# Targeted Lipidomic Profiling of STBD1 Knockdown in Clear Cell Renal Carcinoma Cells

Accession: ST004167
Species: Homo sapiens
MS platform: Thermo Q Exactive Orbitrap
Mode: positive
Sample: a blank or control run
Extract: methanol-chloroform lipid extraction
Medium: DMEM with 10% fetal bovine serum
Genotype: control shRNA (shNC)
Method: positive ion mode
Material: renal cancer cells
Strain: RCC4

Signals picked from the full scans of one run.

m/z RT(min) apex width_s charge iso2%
365.1053 0.74 3.3e6 5 - -
338.3414 0.74 4.7e5 6 1 -
210.1334 0.77 8.6e6 6 - -
204.1230 0.77 2.9e6 6 - -
232.1541 0.77 1.5e6 6 - -
202.1801 0.77 8.1e5 6 - -
332.0961 0.77 6.0e5 6 - -
296.1691 0.77 4.5e5 4 - -
280.0919 0.79 1.5e7 6 1 -
210.0500 0.79 4.2e6 6 - -
232.1154 0.79 3.9e6 4 - -
226.0448 0.79 1.1e6 6 - -
216.9226 0.79 1.1e6 9 - -
217.1045 0.79 9.9e5 9 - -
249.0608 0.79 9.7e5 4 - -
275.1463 0.79 6.9e5 6 - -
221.0182 0.79 5.8e5 4 - -
261.1309 0.79 4.8e5 9 - -
245.1357 0.82 4.9e6 6 - -
303.1775 0.82 3.3e6 4 - -
321.1306 0.82 1.8e6 4 - -
226.9512 0.82 1.6e6 6 - -
289.1619 0.82 1.4e6 6 - -
231.1201 0.82 1.3e6 6 - -
201.1096 0.82 1.2e6 4 - -
312.0403 0.82 1.0e6 6 - -
281.1956 0.82 9.4e5 6 - -
267.1800 0.82 4.5e5 6 - -
347.2303 0.82 4.4e5 6 - -
214.0061 0.82 4.3e5 6 - -
218.2113 0.84 2.9e7 6 1 -
306.2636 0.84 4.6e6 6 - -
259.1514 0.84 4.3e6 6 - -
296.0658 0.84 3.7e6 6 - -
337.1044 0.84 2.7e6 9 - -
307.0437 0.84 1.2e6 6 1 -
443.2329 0.86 7.8e6 6 - -
275.1251 0.86 1.4e6 6 - -
295.2112 0.86 7.1e5 6 - -
290.2687 0.89 1.4e7 8 1 -
334.2948 0.89 3.7e6 8 - -
246.2425 0.91 4.8e7 9 1 -
393.2855 0.94 6.9e6 8 1 -
382.7171 0.94 3.2e6 7 - -
496.5759 0.94 2.9e6 6 - -
454.3116 0.94 2.9e6 8 - -
452.0282 0.94 2.4e6 10 - -
453.1671 0.95 4.9e8 10 1 6
516.3319 0.95 3.1e7 12 1 -
867.3713 0.95 2.3e7 10 1 24
477.3797 0.95 1.8e7 8 1 -
376.2591 0.95 9.6e6 8 1 -
438.1968 0.95 7.4e6 13 1 -
463.3640 0.95 4.6e6 8 1 -
263.1272 0.95 1.8e6 7 - -
415.2112 0.97 1.4e9 10 1 4
281.1381 0.97 5.5e7 10 1 -
502.3161 0.97 4.6e7 13 1 7
397.2007 0.97 2.0e7 10 1 -
488.3006 0.97 1.7e7 13 1 9
459.2485 0.97 1.3e7 16 1 -
414.2127 0.97 6.9e6 8 - -
381.8317 0.97 6.5e6 10 - -
473.2647 0.97 3.4e6 11 - -
295.1174 0.99 2.1e7 9 1 -
277.1069 0.99 3.7e6 8 - -
279.1225 0.99 3.3e6 9 - -
381.0584 0.99 1.5e6 8 - -
432.2379 1.02 1.8e8 10 1 5
319.3034 1.02 2.1e7 9 1 -
846.4422 1.02 1.6e7 7 1 28
851.3973 1.02 3.8e6 7 - -
852.4000 1.02 3.3e6 7 - -
399.1719 1.02 2.5e6 7 - -
294.3973 1.02 1.5e6 8 - -
457.1714 1.02 1.3e6 13 - -
362.3261 1.03 3.0e7 9 1 -
437.1932 1.03 2.9e7 11 - -
406.3521 1.03 5.6e6 8 - -
458.2534 1.03 3.1e6 10 - -
518.3384 1.03 2.5e6 9 - -
701.0113 1.04 4.4e6 6 - -
340.2820 1.04 2.2e6 8 - -
274.2737 1.05 3.5e8 9 1 2
318.3000 1.05 1.1e8 9 - -
460.2689 1.05 4.0e7 14 1 8
645.4554 1.05 3.5e6 5 - -
273.7377 1.05 1.3e6 6 - -
474.2849 1.06 2.5e7 14 1 6
446.2534 1.06 1.4e7 14 1 -
644.4520 1.06 4.9e6 6 - -
703.2141 1.06 1.6e6 4 - -
274.8129 1.06 1.5e6 6 - -
429.2270 1.08 1.8e6 7 - -
785.9907 1.08 1.4e6 5 - -
258.2791 1.08 1.3e6 7 - -
230.2476 1.10 1.1e7 8 - -
214.2526 1.10 3.7e6 7 - -
286.3100 1.10 1.5e6 8 - -
290.2686 1.12 8.0e6 7 1 -
